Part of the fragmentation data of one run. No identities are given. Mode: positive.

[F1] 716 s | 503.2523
503.249 (100) / 122.926 (11) / 40.962 (11) / 471.281 (8) / 162.955 (6) / 253.087 (4) / 44.050 (4) / 445.100 (3)

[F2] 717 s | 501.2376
501.234 (100) / 255.889 (38) / 44.049 (20) / 61.030 (17) / 268.216 (16) / 188.083 (15) / 176.133 (9) / 341.020 (9) / 284.177 (8) / 40.960 (8) / 134.955 (3)

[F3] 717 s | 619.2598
535.298 (100) / 104.107 (52) / 476.223 (25) / 534.294 (21) / 536.296 (17) / 475.218 (10) / 105.108 (7)

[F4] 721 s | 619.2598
535.298 (100) / 104.107 (56) / 536.295 (20) / 476.225 (19) / 105.109 (9) / 534.295 (9) / 475.224 (6) / 86.095 (6) / 477.223 (5)

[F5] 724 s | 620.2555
536.297 (100) / 104.106 (55) / 534.294 (45) / 477.220 (22) / 475.220 (13) / 537.301 (10) / 86.098 (10) / 535.294 (6) / 476.217 (6) / 105.105 (5) / 388.974 (4)

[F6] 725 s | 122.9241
95.043 (100) / 81.068 (28) / 79.052 (7) / 95.074 (7)

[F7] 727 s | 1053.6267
1053.624 (100) / 558.294 (42) / 534.294 (39) / 104.105 (10) / 559.294 (4) / 499.227 (3) / 561.305 (2)

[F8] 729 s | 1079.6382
1079.639 (100) / 560.310 (31) / 104.108 (16) / 558.298 (14) / 584.314 (11) / 534.294 (10) / 559.303 (6) / 536.289 (4) / 524.221 (4) / 912.342 (3) / 562.326 (3) / 561.315 (3) / 86.095 (2) / 105.111 (2) / 560.381 (2) / 931.977 (2) / 535.306 (2) / 558.245 (2) / 560.688 (1) / 625.452 (1)

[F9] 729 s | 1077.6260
1077.626 (100) / 558.294 (32) / 534.296 (28) / 104.108 (19) / 582.287 (19) / 559.301 (7) / 499.223 (6) / 475.152 (5) / 560.307 (3) / 853.644 (3) / 548.332 (3) / 929.957 (2) / 535.304 (2) / 1053.618 (2) / 563.338 (2) / 866.841 (2) / 1004.061 (2) / 523.215 (2) / 647.447 (2) / 556.262 (1)

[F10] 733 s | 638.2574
562.327 (100) / 104.107 (48) / 564.325 (29) / 184.072 (6) / 561.297 (5) / 521.327 (5) / 264.751 (5) / 202.122 (4) / 505.253 (4)

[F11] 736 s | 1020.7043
1020.705 (100) / 496.343 (15) / 60.078 (13) / 498.339 (12) / 525.349 (12) / 525.370 (12) / 599.433 (8) / 57.068 (7) / 535.298 (5) / 524.368 (5) / 627.439 (5) / 534.288 (4) / 497.399 (4) / 983.761 (3) / 479.337 (3) / 797.559 (3) / 100.109 (3) / 792.272 (2) / 600.447 (2) / 900.271 (2) / 497.342 (2) / 506.363 (1)

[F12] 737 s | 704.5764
184.073 (100) / 704.578 (37) / 185.078 (11)

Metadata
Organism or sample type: Homo sapiens
Acquired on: 6545 Q-TOF LC/MS
Run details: dose: 10 uL injection
Data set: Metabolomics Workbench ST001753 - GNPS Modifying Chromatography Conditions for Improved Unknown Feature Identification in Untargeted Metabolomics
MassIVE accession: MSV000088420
